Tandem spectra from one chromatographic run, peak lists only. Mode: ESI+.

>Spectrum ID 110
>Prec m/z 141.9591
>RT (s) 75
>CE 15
| mz | relative abundance |
| :-: | :-: |
| 57.898 | 1000 |
| 68.894 | 538 |
| 103.969 | 922 |
| 113.967 | 406 |
| 116.056 | 678 |
| 117.053 | 488 |
| 131.906 | 406 |
| 136.955 | 431 |

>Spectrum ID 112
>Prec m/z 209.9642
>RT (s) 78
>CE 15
| mz | relative abundance |
| :-: | :-: |
| 59.892 | 542 |
| 93.034 | 447 |
| 113.966 | 434 |
| 132.904 | 1000 |
| 149.906 | 650 |
| 150.913 | 325 |
| 152.913 | 705 |
| 169.925 | 285 |
| 185.928 | 312 |
| 199.132 | 420 |

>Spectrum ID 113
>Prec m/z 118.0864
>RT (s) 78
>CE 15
| mz | relative abundance |
| :-: | :-: |
| 86.879 | 1000 |

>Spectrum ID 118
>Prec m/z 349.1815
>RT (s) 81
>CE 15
| mz | relative abundance |
| :-: | :-: |
| 204.834 | 434 |
| 209.871 | 320 |
| 211.873 | 143 |
| 216.830 | 173 |
| 228.883 | 140 |
| 229.896 | 147 |
| 241.856 | 143 |
| 328.796 | 170 |
| 335.834 | 147 |
| 349.184 | 1000 |

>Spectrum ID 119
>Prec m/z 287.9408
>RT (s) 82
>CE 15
| mz | relative abundance |
| :-: | :-: |
| 72.939 | 238 |
| 113.977 | 537 |
| 132.905 | 1000 |
| 149.908 | 402 |
| 150.915 | 445 |
| 167.918 | 413 |
| 209.869 | 247 |
| 209.877 | 291 |
| 209.961 | 254 |
| 211.868 | 259 |

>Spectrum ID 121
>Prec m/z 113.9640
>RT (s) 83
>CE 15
| mz | relative abundance |
| :-: | :-: |
| 60.678 | 711 |
| 72.832 | 481 |
| 77.403 | 1000 |
| 84.644 | 520 |
| 88.443 | 577 |
| 89.243 | 500 |
| 95.451 | 481 |
| 101.835 | 711 |
| 103.753 | 846 |
| 109.290 | 462 |

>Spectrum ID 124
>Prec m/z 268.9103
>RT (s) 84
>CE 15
| mz | relative abundance |
| :-: | :-: |
| 132.905 | 1000 |
| 148.920 | 245 |
| 149.910 | 234 |
| 150.915 | 708 |
| 191.943 | 230 |
| 192.867 | 251 |
| 210.881 | 539 |
| 212.864 | 206 |
| 228.893 | 353 |
| 244.906 | 177 |

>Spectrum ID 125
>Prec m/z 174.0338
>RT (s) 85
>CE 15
| mz | relative abundance |
| :-: | :-: |
| 102.046 | 434 |
| 112.971 | 395 |
| 115.055 | 395 |
| 117.057 | 842 |
| 118.922 | 869 |
| 131.086 | 471 |
| 138.951 | 474 |
| 138.964 | 447 |
| 158.948 | 553 |
| 171.916 | 1000 |

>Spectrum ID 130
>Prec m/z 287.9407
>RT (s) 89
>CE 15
| mz | relative abundance |
| :-: | :-: |
| 128.907 | 327 |
| 132.906 | 362 |
| 134.901 | 334 |
| 134.909 | 496 |
| 149.907 | 651 |
| 150.913 | 310 |
| 156.889 | 327 |
| 180.809 | 416 |
| 209.872 | 1000 |
| 210.880 | 363 |

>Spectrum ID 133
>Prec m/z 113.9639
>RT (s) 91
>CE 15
| mz | relative abundance |
| :-: | :-: |
| 76.902 | 575 |
| 83.065 | 525 |
| 90.982 | 1000 |
| 93.976 | 450 |
| 106.117 | 600 |

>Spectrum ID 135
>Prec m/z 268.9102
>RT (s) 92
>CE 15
| mz | relative abundance |
| :-: | :-: |
| 113.975 | 200 |
| 132.904 | 1000 |
| 136.065 | 246 |
| 150.915 | 686 |
| 173.931 | 196 |
| 176.929 | 196 |
| 185.889 | 177 |
| 191.941 | 453 |
| 192.873 | 302 |
| 210.879 | 588 |

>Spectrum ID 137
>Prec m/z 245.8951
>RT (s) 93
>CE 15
| mz | relative abundance |
| :-: | :-: |
| 106.031 | 689 |
| 128.910 | 467 |
| 143.904 | 1000 |
| 144.954 | 511 |
| 147.011 | 711 |
| 148.920 | 556 |
| 167.919 | 466 |
| 184.887 | 511 |
| 206.824 | 533 |
| 233.209 | 733 |

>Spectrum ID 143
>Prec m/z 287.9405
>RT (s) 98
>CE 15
| mz | relative abundance |
| :-: | :-: |
| 97.931 | 332 |
| 113.977 | 422 |
| 132.903 | 521 |
| 133.912 | 382 |
| 144.869 | 279 |
| 168.918 | 505 |
| 209.871 | 373 |
| 209.876 | 1000 |
| 210.883 | 362 |
| 228.893 | 310 |

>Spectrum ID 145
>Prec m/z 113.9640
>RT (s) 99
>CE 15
| mz | relative abundance |
| :-: | :-: |
| 54.022 | 333 |
| 59.894 | 396 |
| 67.099 | 406 |
| 78.098 | 500 |
| 80.012 | 333 |
| 83.051 | 417 |
| 89.862 | 375 |
| 95.001 | 375 |
| 96.929 | 1000 |
| 109.857 | 450 |

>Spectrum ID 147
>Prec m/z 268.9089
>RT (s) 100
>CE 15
| mz | relative abundance |
| :-: | :-: |
| 132.905 | 1000 |
| 149.909 | 512 |
| 150.914 | 914 |
| 151.922 | 352 |
| 155.003 | 440 |
| 191.939 | 368 |
| 192.872 | 554 |
| 208.886 | 344 |
| 210.882 | 769 |
| 210.888 | 466 |

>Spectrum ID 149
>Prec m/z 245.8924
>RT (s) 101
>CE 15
| mz | relative abundance |
| :-: | :-: |
| 97.968 | 556 |
| 131.916 | 533 |
| 131.928 | 578 |
| 136.061 | 511 |
| 158.926 | 778 |
| 177.921 | 733 |
| 178.018 | 1000 |
| 179.063 | 489 |
| 190.935 | 489 |
| 190.947 | 733 |

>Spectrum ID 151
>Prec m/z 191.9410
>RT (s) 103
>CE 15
| mz | relative abundance |
| :-: | :-: |
| 58.046 | 273 |
| 102.868 | 156 |
| 106.115 | 151 |
| 107.050 | 239 |
| 132.905 | 1000 |
| 134.893 | 220 |
| 147.007 | 156 |
| 152.902 | 293 |
| 152.914 | 161 |
| 171.100 | 195 |

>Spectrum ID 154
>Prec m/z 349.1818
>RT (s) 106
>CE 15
| mz | relative abundance |
| :-: | :-: |
| 136.063 | 50 |
| 204.832 | 135 |
| 205.834 | 29 |
| 210.873 | 35 |
| 211.845 | 26 |
| 222.847 | 29 |
| 228.824 | 29 |
| 243.846 | 32 |
| 273.948 | 29 |
| 349.182 | 1000 |

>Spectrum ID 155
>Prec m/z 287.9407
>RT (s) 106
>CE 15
| mz | relative abundance |
| :-: | :-: |
| 113.977 | 311 |
| 129.874 | 285 |
| 132.901 | 260 |
| 150.915 | 1000 |
| 190.867 | 230 |
| 209.873 | 484 |
| 211.872 | 242 |
| 227.888 | 478 |
| 250.901 | 205 |
| 270.912 | 199 |

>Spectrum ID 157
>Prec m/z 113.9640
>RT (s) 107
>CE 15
| mz | relative abundance |
| :-: | :-: |
| 55.359 | 605 |
| 58.006 | 1000 |
| 62.548 | 579 |
| 65.603 | 842 |
| 73.703 | 921 |
| 84.663 | 570 |
| 88.780 | 629 |
| 89.558 | 517 |
| 105.712 | 526 |
| 111.612 | 500 |

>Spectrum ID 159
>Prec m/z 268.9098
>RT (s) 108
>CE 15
| mz | relative abundance |
| :-: | :-: |
| 73.104 | 274 |
| 132.905 | 951 |
| 136.062 | 515 |
| 149.905 | 459 |
| 150.914 | 588 |
| 152.910 | 250 |
| 168.925 | 580 |
| 192.868 | 290 |
| 210.885 | 1000 |
| 228.891 | 621 |

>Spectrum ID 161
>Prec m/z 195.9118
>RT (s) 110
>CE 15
| mz | relative abundance |
| :-: | :-: |
| 56.943 | 963 |
| 114.985 | 660 |
| 116.968 | 556 |
| 120.064 | 593 |
| 127.053 | 667 |
| 132.006 | 629 |
| 136.931 | 1000 |
| 137.956 | 778 |
| 138.953 | 629 |
| 156.962 | 741 |

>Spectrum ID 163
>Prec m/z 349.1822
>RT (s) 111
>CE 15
| mz | relative abundance |
| :-: | :-: |
| 77.079 | 17 |
| 140.126 | 13 |
| 152.963 | 13 |
| 175.783 | 13 |
| 179.939 | 24 |
| 204.834 | 71 |
| 221.216 | 28 |
| 253.827 | 14 |
| 295.748 | 15 |
| 349.182 | 1000 |

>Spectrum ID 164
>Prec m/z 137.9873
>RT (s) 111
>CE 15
| mz | relative abundance |
| :-: | :-: |
| 88.829 | 1000 |
| 96.960 | 392 |
| 115.128 | 434 |
| 121.709 | 283 |
| 124.025 | 321 |
| 133.770 | 660 |

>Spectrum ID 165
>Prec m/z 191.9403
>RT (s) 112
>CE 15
| mz | relative abundance |
| :-: | :-: |
| 77.042 | 162 |
| 107.048 | 309 |
| 111.972 | 140 |
| 132.903 | 581 |
| 133.074 | 110 |
| 133.896 | 145 |
| 135.044 | 1000 |
| 136.049 | 529 |
| 150.915 | 309 |
| 189.856 | 235 |

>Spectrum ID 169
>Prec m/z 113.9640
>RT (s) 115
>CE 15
| mz | relative abundance |
| :-: | :-: |
| 57.936 | 319 |
| 72.919 | 404 |
| 76.892 | 298 |
| 77.071 | 675 |
| 78.919 | 444 |
| 80.011 | 1000 |
| 109.114 | 383 |

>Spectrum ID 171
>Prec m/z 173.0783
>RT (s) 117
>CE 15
| mz | relative abundance |
| :-: | :-: |
| 112.978 | 395 |
| 113.963 | 1000 |
| 131.085 | 447 |
| 134.940 | 395 |
| 138.947 | 244 |
| 138.952 | 704 |
| 159.106 | 763 |

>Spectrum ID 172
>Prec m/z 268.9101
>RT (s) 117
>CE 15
| mz | relative abundance |
| :-: | :-: |
| 119.034 | 493 |
| 132.905 | 626 |
| 133.903 | 506 |
| 136.064 | 427 |
| 143.946 | 440 |
| 150.915 | 1000 |
| 168.927 | 373 |
| 181.968 | 373 |
| 194.909 | 373 |
| 210.885 | 513 |

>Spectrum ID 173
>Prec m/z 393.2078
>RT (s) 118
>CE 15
| mz | relative abundance |
| :-: | :-: |
| 126.901 | 18 |
| 156.891 | 23 |
| 175.867 | 23 |
| 210.836 | 17 |
| 213.168 | 33 |
| 280.879 | 17 |
| 343.959 | 24 |
| 361.273 | 29 |
| 371.664 | 18 |
| 393.208 | 1000 |

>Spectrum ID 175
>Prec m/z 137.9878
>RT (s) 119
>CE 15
| mz | relative abundance |
| :-: | :-: |
| 59.006 | 833 |
| 71.981 | 795 |
| 96.076 | 633 |
| 96.960 | 653 |
| 96.965 | 630 |
| 105.860 | 1000 |
| 113.100 | 767 |
| 126.838 | 567 |
| 128.058 | 733 |

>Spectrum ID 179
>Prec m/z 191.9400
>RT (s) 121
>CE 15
| mz | relative abundance |
| :-: | :-: |
| 79.052 | 248 |
| 79.056 | 240 |
| 113.983 | 200 |
| 117.052 | 200 |
| 118.064 | 214 |
| 132.905 | 200 |
| 135.043 | 1000 |
| 150.914 | 571 |
| 155.075 | 243 |
| 191.938 | 200 |

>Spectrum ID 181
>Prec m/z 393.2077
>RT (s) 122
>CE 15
| mz | relative abundance |
| :-: | :-: |
| 393.208 | 1000 |

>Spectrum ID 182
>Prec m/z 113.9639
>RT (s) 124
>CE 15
| mz | relative abundance |
| :-: | :-: |
| 90.047 | 1000 |

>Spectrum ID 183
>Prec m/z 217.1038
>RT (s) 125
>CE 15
| mz | relative abundance |
| :-: | :-: |
| 117.936 | 818 |
| 126.026 | 491 |
| 128.063 | 436 |
| 143.074 | 382 |
| 147.053 | 618 |
| 150.916 | 418 |
| 174.909 | 836 |
| 175.088 | 436 |
| 202.075 | 1000 |
| 205.108 | 709 |

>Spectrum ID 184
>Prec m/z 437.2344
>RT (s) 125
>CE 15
| mz | relative abundance |
| :-: | :-: |
| 136.112 | 9 |
| 174.993 | 10 |
| 222.800 | 8 |
| 250.822 | 8 |
| 303.939 | 9 |
| 353.152 | 9 |
| 357.781 | 9 |
| 404.968 | 9 |
| 435.650 | 12 |
| 437.232 | 1000 |

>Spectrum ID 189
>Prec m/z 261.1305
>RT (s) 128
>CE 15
| mz | relative abundance |
| :-: | :-: |
| 120.081 | 328 |
| 132.904 | 715 |
| 133.112 | 328 |
| 133.911 | 1000 |
| 147.954 | 396 |
| 151.922 | 276 |
| 157.895 | 310 |
| 169.937 | 388 |
| 233.128 | 440 |
| 239.911 | 396 |

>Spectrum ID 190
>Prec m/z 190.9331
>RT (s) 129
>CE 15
| mz | relative abundance |
| :-: | :-: |
| 72.937 | 350 |
| 110.096 | 339 |
| 116.931 | 607 |
| 116.965 | 375 |
| 124.068 | 554 |
| 130.905 | 447 |
| 132.904 | 482 |
| 135.043 | 1000 |
| 150.918 | 821 |
| 176.014 | 339 |

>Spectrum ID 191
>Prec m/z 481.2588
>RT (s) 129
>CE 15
| mz | relative abundance |
| :-: | :-: |
| 138.021 | 7 |
| 207.115 | 8 |
| 257.036 | 13 |
| 280.838 | 7 |
| 288.165 | 7 |
| 301.139 | 7 |
| 345.280 | 7 |
| 348.753 | 7 |
| 420.905 | 9 |
| 481.260 | 1000 |

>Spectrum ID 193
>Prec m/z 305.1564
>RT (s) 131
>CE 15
| mz | relative abundance |
| :-: | :-: |
| 121.025 | 11 |
| 207.877 | 26 |
| 208.877 | 11 |
| 209.873 | 111 |
| 209.918 | 10 |
| 210.868 | 15 |
| 227.883 | 23 |
| 248.904 | 15 |
| 248.911 | 13 |
| 305.157 | 1000 |

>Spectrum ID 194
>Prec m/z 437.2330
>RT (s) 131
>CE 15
| mz | relative abundance |
| :-: | :-: |
| 156.069 | 16 |
| 157.119 | 17 |
| 199.007 | 12 |
| 246.151 | 13 |
| 272.971 | 19 |
| 314.272 | 12 |
| 319.782 | 13 |
| 338.362 | 16 |
| 375.867 | 14 |
| 437.235 | 1000 |

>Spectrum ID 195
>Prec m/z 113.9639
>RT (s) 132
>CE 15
| mz | relative abundance |
| :-: | :-: |
| 60.133 | 717 |
| 78.883 | 1000 |
| 83.933 | 812 |

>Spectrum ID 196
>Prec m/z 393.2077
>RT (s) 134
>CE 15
| mz | relative abundance |
| :-: | :-: |
| 173.079 | 32 |
| 174.886 | 33 |
| 185.004 | 42 |
| 216.859 | 32 |
| 217.945 | 71 |
| 255.896 | 87 |
| 338.876 | 43 |
| 349.177 | 41 |
| 358.923 | 32 |
| 393.209 | 1000 |

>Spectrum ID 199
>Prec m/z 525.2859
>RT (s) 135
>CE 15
| mz | relative abundance |
| :-: | :-: |
| 525.286 | 1000 |

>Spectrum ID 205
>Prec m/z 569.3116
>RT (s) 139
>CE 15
| mz | relative abundance |
| :-: | :-: |
| 569.312 | 1000 |

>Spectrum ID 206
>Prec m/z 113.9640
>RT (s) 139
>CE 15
| mz | relative abundance |
| :-: | :-: |
| 62.235 | 1000 |
| 69.092 | 777 |
| 73.211 | 611 |

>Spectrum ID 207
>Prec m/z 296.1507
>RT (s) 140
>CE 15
| mz | relative abundance |
| :-: | :-: |
| 108.974 | 667 |
| 136.872 | 386 |
| 140.915 | 491 |
| 166.057 | 421 |
| 209.871 | 525 |
| 213.126 | 1000 |
| 217.829 | 562 |
| 238.840 | 491 |
| 261.978 | 930 |
| 277.766 | 421 |

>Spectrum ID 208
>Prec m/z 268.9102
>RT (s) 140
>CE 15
| mz | relative abundance |
| :-: | :-: |
| 112.901 | 841 |
| 134.909 | 409 |
| 154.867 | 477 |
| 154.883 | 432 |
| 158.929 | 477 |
| 182.934 | 545 |
| 198.927 | 591 |
| 210.886 | 750 |
| 225.909 | 1000 |
| 246.902 | 429 |

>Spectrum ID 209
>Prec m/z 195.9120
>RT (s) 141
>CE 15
| mz | relative abundance |
| :-: | :-: |
| 67.935 | 406 |
| 70.943 | 419 |
| 72.937 | 1000 |
| 77.036 | 432 |
| 89.943 | 541 |
| 96.961 | 514 |
| 117.957 | 622 |
| 120.952 | 676 |
| 128.935 | 485 |
| 155.079 | 757 |

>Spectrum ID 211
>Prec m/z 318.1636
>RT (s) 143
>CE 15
| mz | relative abundance |
| :-: | :-: |
| 105.072 | 796 |
| 157.144 | 796 |
| 228.948 | 1000 |
| 233.081 | 857 |
| 252.764 | 959 |
| 263.967 | 796 |
| 264.143 | 959 |
| 268.852 | 857 |
| 291.883 | 796 |
| 304.364 | 939 |

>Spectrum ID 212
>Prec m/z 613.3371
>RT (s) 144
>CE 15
| mz | relative abundance |
| :-: | :-: |
| 321.030 | 13 |
| 381.873 | 8 |
| 449.527 | 7 |
| 454.717 | 9 |
| 498.194 | 8 |
| 501.158 | 8 |
| 510.700 | 9 |
| 524.242 | 7 |
| 554.383 | 20 |
| 613.336 | 1000 |

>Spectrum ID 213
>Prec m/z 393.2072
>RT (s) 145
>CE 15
| mz | relative abundance |
| :-: | :-: |
| 59.892 | 143 |
| 122.963 | 120 |
| 227.830 | 106 |
| 266.796 | 120 |
| 268.883 | 143 |
| 271.785 | 166 |
| 293.837 | 113 |
| 346.878 | 160 |
| 354.789 | 133 |
| 393.209 | 1000 |

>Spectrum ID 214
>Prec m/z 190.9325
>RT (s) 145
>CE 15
| mz | relative abundance |
| :-: | :-: |
| 71.930 | 500 |
| 73.945 | 589 |
| 91.056 | 643 |
| 105.964 | 518 |
| 107.051 | 518 |
| 108.091 | 375 |
| 132.954 | 679 |
| 135.043 | 337 |
| 135.081 | 1000 |
| 173.928 | 357 |

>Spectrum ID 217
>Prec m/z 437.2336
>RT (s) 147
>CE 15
| mz | relative abundance |
| :-: | :-: |
| 393.205 | 6 |
| 437.234 | 1000 |

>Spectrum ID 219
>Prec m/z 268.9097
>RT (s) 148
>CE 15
| mz | relative abundance |
| :-: | :-: |
| 138.917 | 714 |
| 149.905 | 571 |
| 166.937 | 595 |
| 170.183 | 762 |
| 190.935 | 1000 |
| 192.874 | 690 |
| 196.921 | 667 |
| 199.882 | 714 |
| 200.929 | 643 |
| 212.874 | 792 |

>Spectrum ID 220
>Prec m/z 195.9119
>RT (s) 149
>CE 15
| mz | relative abundance |
| :-: | :-: |
| 72.987 | 1000 |
| 116.928 | 760 |
| 136.048 | 760 |
| 141.163 | 800 |
| 154.913 | 600 |
| 168.920 | 920 |
| 171.112 | 708 |

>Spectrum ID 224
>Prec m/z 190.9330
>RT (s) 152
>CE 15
| mz | relative abundance |
| :-: | :-: |
| 97.930 | 359 |
| 135.043 | 484 |
| 149.906 | 1000 |
| 152.912 | 820 |

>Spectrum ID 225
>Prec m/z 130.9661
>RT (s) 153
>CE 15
| mz | relative abundance |
| :-: | :-: |
| 100.958 | 1000 |

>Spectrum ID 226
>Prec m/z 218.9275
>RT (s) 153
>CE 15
| mz | relative abundance |
| :-: | :-: |
| 105.001 | 481 |
| 121.085 | 515 |
| 128.062 | 564 |
| 128.068 | 997 |
| 133.913 | 448 |
| 134.921 | 449 |
| 150.916 | 1000 |
| 159.954 | 424 |
| 168.926 | 818 |
| 204.082 | 697 |

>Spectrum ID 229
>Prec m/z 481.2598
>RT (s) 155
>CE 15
| mz | relative abundance |
| :-: | :-: |
| 108.895 | 5 |
| 481.260 | 1000 |

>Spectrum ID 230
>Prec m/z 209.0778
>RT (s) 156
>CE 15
| mz | relative abundance |
| :-: | :-: |
| 120.955 | 260 |
| 125.063 | 323 |
| 132.901 | 314 |
| 132.906 | 521 |
| 149.907 | 803 |
| 150.904 | 189 |
| 150.916 | 1000 |
| 163.905 | 323 |
| 167.918 | 590 |
| 185.930 | 323 |

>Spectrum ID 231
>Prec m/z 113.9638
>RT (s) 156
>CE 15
| mz | relative abundance |
| :-: | :-: |
| 53.298 | 1000 |

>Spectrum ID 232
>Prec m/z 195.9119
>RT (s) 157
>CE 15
| mz | relative abundance |
| :-: | :-: |
| 72.937 | 633 |
| 113.964 | 613 |
| 128.060 | 452 |
| 138.948 | 1000 |
| 141.021 | 484 |
| 150.910 | 484 |
| 169.905 | 645 |

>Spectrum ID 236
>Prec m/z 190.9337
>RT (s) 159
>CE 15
| mz | relative abundance |
| :-: | :-: |
| 97.025 | 383 |
| 107.050 | 294 |
| 109.971 | 843 |
| 111.957 | 294 |
| 135.045 | 598 |
| 140.067 | 294 |
| 145.004 | 745 |
| 149.910 | 294 |
| 150.913 | 569 |
| 166.086 | 1000 |

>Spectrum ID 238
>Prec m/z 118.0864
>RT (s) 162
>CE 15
| mz | relative abundance |
| :-: | :-: |
| 63.563 | 1000 |

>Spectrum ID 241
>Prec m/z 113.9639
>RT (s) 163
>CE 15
| mz | relative abundance |
| :-: | :-: |
| 56.962 | 681 |
| 59.926 | 681 |
| 61.048 | 663 |
| 63.092 | 1000 |
| 65.974 | 802 |
| 99.094 | 641 |

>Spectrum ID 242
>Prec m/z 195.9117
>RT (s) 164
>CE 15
| mz | relative abundance |
| :-: | :-: |
| 82.983 | 467 |
| 87.958 | 431 |
| 97.970 | 467 |
| 113.963 | 700 |
| 117.938 | 484 |
| 120.952 | 634 |
| 136.043 | 537 |
| 138.961 | 1000 |
| 152.042 | 610 |
| 188.058 | 448 |

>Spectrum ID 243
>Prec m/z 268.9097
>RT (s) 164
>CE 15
| mz | relative abundance |
| :-: | :-: |
| 100.991 | 626 |
| 147.996 | 320 |
| 148.924 | 320 |
| 149.906 | 453 |
| 162.911 | 467 |
| 174.901 | 666 |
| 181.017 | 400 |
| 188.878 | 733 |
| 242.924 | 452 |
| 259.087 | 1000 |

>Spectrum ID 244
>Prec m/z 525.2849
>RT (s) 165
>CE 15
| mz | relative abundance |
| :-: | :-: |
| 525.286 | 1000 |

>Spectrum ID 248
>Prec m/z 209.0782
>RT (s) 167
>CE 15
| mz | relative abundance |
| :-: | :-: |
| 123.091 | 194 |
| 132.902 | 478 |
| 133.904 | 169 |
| 144.992 | 159 |
| 149.906 | 1000 |
| 150.910 | 319 |
| 167.918 | 349 |
| 170.992 | 159 |
| 191.939 | 164 |
| 203.886 | 169 |

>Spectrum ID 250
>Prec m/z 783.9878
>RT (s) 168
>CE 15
| mz | relative abundance |
| :-: | :-: |
| 141.063 | 651 |
| 184.071 | 440 |
| 243.101 | 712 |
| 265.082 | 455 |
| 582.630 | 485 |
| 695.330 | 621 |
| 716.648 | 500 |
| 722.564 | 1000 |
| 746.774 | 606 |
| 777.605 | 621 |

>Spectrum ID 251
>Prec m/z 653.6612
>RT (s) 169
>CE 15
| mz | relative abundance |
| :-: | :-: |
| 132.062 | 444 |
| 167.025 | 400 |
| 207.148 | 489 |
| 380.177 | 444 |
| 420.449 | 645 |
| 465.214 | 1000 |
| 467.240 | 344 |
| 548.926 | 344 |
| 567.689 | 311 |
| 629.374 | 322 |

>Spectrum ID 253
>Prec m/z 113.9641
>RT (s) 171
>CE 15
| mz | relative abundance |
| :-: | :-: |
| 50.021 | 516 |
| 50.042 | 1000 |
| 60.024 | 570 |
| 79.100 | 728 |
| 87.963 | 380 |
| 89.863 | 543 |
| 91.996 | 760 |
| 103.047 | 489 |
| 103.956 | 951 |
| 104.956 | 842 |

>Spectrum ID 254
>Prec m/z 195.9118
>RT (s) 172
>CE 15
| mz | relative abundance |
| :-: | :-: |
| 61.035 | 528 |
| 72.936 | 583 |
| 78.998 | 861 |
| 96.961 | 861 |
| 113.964 | 806 |
| 116.927 | 722 |
| 127.902 | 611 |
| 136.932 | 667 |
| 143.144 | 1000 |
| 172.047 | 722 |

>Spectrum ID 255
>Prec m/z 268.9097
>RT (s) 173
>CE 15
| mz | relative abundance |
| :-: | :-: |
| 132.904 | 1000 |
| 149.911 | 548 |
| 155.862 | 902 |
| 168.918 | 665 |
| 175.908 | 490 |
| 192.867 | 451 |
| 202.221 | 373 |
| 209.941 | 608 |
| 227.087 | 667 |
| 254.183 | 490 |

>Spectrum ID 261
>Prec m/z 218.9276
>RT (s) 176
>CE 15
| mz | relative abundance |
| :-: | :-: |
| 82.982 | 296 |
| 114.958 | 540 |
| 115.051 | 617 |
| 118.923 | 565 |
| 120.954 | 810 |
| 132.903 | 308 |
| 133.916 | 1000 |
| 138.962 | 321 |
| 163.904 | 514 |
| 167.837 | 385 |

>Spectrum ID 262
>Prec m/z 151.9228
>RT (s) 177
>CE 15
| mz | relative abundance |
| :-: | :-: |
| 69.983 | 895 |
| 72.938 | 500 |
| 113.963 | 1000 |
| 141.070 | 474 |

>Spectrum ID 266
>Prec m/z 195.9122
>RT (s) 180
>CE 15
| mz | relative abundance |
| :-: | :-: |
| 73.079 | 550 |
| 73.952 | 500 |
| 74.938 | 375 |
| 96.962 | 844 |
| 104.955 | 575 |
| 120.954 | 1000 |
| 138.963 | 600 |
| 140.946 | 525 |
| 170.869 | 450 |
| 171.054 | 825 |

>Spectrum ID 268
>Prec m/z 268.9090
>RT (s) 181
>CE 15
| mz | relative abundance |
| :-: | :-: |
| 70.940 | 484 |
| 95.964 | 408 |
| 138.984 | 791 |
| 149.906 | 1000 |
| 168.932 | 532 |
| 174.132 | 581 |
| 179.062 | 419 |
| 180.920 | 452 |
| 185.882 | 709 |
| 190.869 | 516 |

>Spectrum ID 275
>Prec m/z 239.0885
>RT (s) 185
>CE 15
| mz | relative abundance |
| :-: | :-: |
| 133.909 | 383 |
| 133.912 | 727 |
| 135.915 | 310 |
| 147.068 | 747 |
| 150.912 | 493 |
| 151.903 | 549 |
| 151.923 | 310 |
| 155.925 | 451 |
| 156.888 | 1000 |
| 231.013 | 634 |

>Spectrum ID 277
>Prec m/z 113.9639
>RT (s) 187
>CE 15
| mz | relative abundance |
| :-: | :-: |
| 53.013 | 407 |
| 69.898 | 1000 |
| 97.853 | 522 |
| 98.129 | 288 |
| 100.855 | 305 |
| 112.113 | 254 |

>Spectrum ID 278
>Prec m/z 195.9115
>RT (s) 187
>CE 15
| mz | relative abundance |
| :-: | :-: |
| 72.936 | 300 |
| 79.960 | 1000 |
| 84.959 | 817 |
| 104.050 | 300 |
| 108.052 | 567 |
| 113.966 | 248 |
| 120.955 | 683 |
| 142.913 | 483 |
| 145.054 | 450 |
| 153.075 | 250 |

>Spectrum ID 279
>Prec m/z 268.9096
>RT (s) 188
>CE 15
| mz | relative abundance |
| :-: | :-: |
| 119.085 | 846 |
| 132.906 | 596 |
| 149.908 | 903 |
| 150.913 | 731 |
| 182.088 | 1000 |
| 200.805 | 539 |
| 210.045 | 635 |
| 210.879 | 846 |
| 215.789 | 808 |
| 226.910 | 558 |

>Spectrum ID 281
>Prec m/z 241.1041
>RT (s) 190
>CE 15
| mz | relative abundance |
| :-: | :-: |
| 124.968 | 823 |
| 133.903 | 588 |
| 135.918 | 559 |
| 140.871 | 676 |
| 151.921 | 882 |
| 156.867 | 559 |
| 156.891 | 1000 |
| 197.036 | 794 |
| 199.867 | 824 |
| 219.873 | 529 |

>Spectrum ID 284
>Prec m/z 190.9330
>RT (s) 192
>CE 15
| mz | relative abundance |
| :-: | :-: |
| 77.038 | 684 |
| 107.051 | 544 |
| 107.959 | 351 |
| 122.972 | 754 |
| 137.096 | 614 |
| 150.914 | 1000 |
| 151.914 | 364 |
| 152.082 | 772 |
| 187.221 | 316 |
| 187.783 | 456 |

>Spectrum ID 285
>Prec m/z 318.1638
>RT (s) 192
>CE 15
| mz | relative abundance |
| :-: | :-: |
| 91.053 | 633 |
| 128.893 | 510 |
| 132.906 | 592 |
| 137.975 | 1000 |
| 191.865 | 510 |
| 224.087 | 755 |
| 249.850 | 673 |
| 249.897 | 531 |
| 296.040 | 837 |
| 304.122 | 735 |

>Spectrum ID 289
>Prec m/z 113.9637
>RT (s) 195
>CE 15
| mz | relative abundance |
| :-: | :-: |
| 67.895 | 469 |
| 74.937 | 704 |
| 97.024 | 1000 |
| 110.027 | 594 |
| 110.993 | 906 |

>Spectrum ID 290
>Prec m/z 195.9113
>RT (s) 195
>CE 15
| mz | relative abundance |
| :-: | :-: |
| 60.986 | 433 |
| 72.940 | 1000 |
| 98.936 | 250 |
| 115.963 | 283 |
| 124.909 | 700 |
| 147.863 | 433 |
| 166.863 | 250 |

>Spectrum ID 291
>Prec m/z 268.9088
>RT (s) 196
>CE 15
| mz | relative abundance |
| :-: | :-: |
| 137.910 | 651 |
| 155.858 | 348 |
| 166.932 | 394 |
| 167.919 | 424 |
| 171.859 | 485 |
| 184.946 | 394 |
| 205.890 | 394 |
| 209.940 | 1000 |
| 211.884 | 485 |
| 227.929 | 394 |

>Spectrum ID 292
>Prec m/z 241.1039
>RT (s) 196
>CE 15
| mz | relative abundance |
| :-: | :-: |
| 132.860 | 400 |
| 132.903 | 280 |
| 149.908 | 800 |
| 150.914 | 960 |
| 151.919 | 300 |
| 155.855 | 520 |
| 174.945 | 320 |
| 181.919 | 360 |
| 214.894 | 1000 |

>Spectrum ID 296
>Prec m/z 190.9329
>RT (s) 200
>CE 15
| mz | relative abundance |
| :-: | :-: |
| 77.890 | 978 |
| 101.941 | 326 |
| 104.956 | 413 |
| 107.051 | 761 |
| 122.970 | 478 |
| 123.972 | 696 |
| 135.046 | 1000 |

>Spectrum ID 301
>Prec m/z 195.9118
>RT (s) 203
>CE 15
| mz | relative abundance |
| :-: | :-: |
| 72.938 | 1000 |
| 80.938 | 345 |
| 87.107 | 237 |
| 94.982 | 309 |
| 109.944 | 369 |
| 111.091 | 355 |
| 113.961 | 250 |
| 157.928 | 381 |
| 182.855 | 476 |
| 187.981 | 345 |

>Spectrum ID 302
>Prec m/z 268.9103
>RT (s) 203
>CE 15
| mz | relative abundance |
| :-: | :-: |
| 98.976 | 818 |
| 119.028 | 727 |
| 132.904 | 1000 |
| 133.902 | 682 |
| 151.903 | 636 |
| 155.857 | 932 |
| 180.920 | 659 |
| 198.899 | 818 |
| 211.267 | 773 |
| 237.296 | 750 |

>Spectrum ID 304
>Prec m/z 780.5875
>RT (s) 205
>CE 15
| mz | relative abundance |
| :-: | :-: |
| 110.070 | 363 |
| 310.209 | 353 |
| 492.682 | 363 |
| 614.362 | 608 |
| 640.014 | 696 |
| 646.352 | 392 |
| 670.316 | 373 |
| 719.309 | 392 |
| 724.341 | 363 |
| 777.580 | 1000 |

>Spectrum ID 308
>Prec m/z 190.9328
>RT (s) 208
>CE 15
| mz | relative abundance |
| :-: | :-: |
| 69.982 | 211 |
| 91.969 | 233 |
| 96.973 | 563 |
| 107.049 | 1000 |
| 134.895 | 253 |
| 135.046 | 605 |

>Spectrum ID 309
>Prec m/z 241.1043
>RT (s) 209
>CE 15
| mz | relative abundance |
| :-: | :-: |
| 84.045 | 704 |
| 100.930 | 1000 |
| 133.905 | 629 |
| 136.933 | 704 |
| 139.922 | 629 |
| 149.908 | 778 |
| 150.915 | 704 |
| 151.923 | 852 |
| 153.911 | 963 |
| 209.873 | 926 |

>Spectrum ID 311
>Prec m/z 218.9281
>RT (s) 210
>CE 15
| mz | relative abundance |
| :-: | :-: |
| 115.053 | 636 |
| 116.049 | 771 |
| 118.920 | 1000 |
| 120.956 | 655 |
| 132.904 | 670 |
| 133.912 | 559 |
| 136.929 | 906 |
| 143.076 | 887 |
| 143.880 | 732 |
| 150.918 | 887 |

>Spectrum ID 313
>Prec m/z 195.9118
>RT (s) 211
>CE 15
| mz | relative abundance |
| :-: | :-: |
| 72.004 | 377 |
| 75.050 | 420 |
| 89.943 | 594 |
| 151.871 | 1000 |
| 154.957 | 580 |
| 169.027 | 348 |
| 173.964 | 435 |
| 179.076 | 623 |
| 179.203 | 985 |
| 190.101 | 493 |

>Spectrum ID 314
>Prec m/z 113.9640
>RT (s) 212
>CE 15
| mz | relative abundance |
| :-: | :-: |
| 106.737 | 1000 |
| 106.997 | 822 |
| 108.884 | 939 |

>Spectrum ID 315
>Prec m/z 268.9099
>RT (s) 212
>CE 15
| mz | relative abundance |
| :-: | :-: |
| 129.909 | 517 |
| 130.061 | 433 |
| 139.866 | 1000 |
| 142.079 | 367 |
| 156.893 | 733 |
| 167.918 | 917 |
| 181.936 | 650 |
| 185.883 | 733 |
| 208.868 | 533 |
| 241.095 | 750 |

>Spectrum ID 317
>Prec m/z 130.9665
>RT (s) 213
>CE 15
| mz | relative abundance |
| :-: | :-: |
| 71.931 | 866 |
| 74.939 | 585 |
| 93.046 | 1000 |
| 99.946 | 554 |
| 115.964 | 600 |
| 123.026 | 1000 |

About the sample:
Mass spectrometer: Waters SYNAPT G2-S
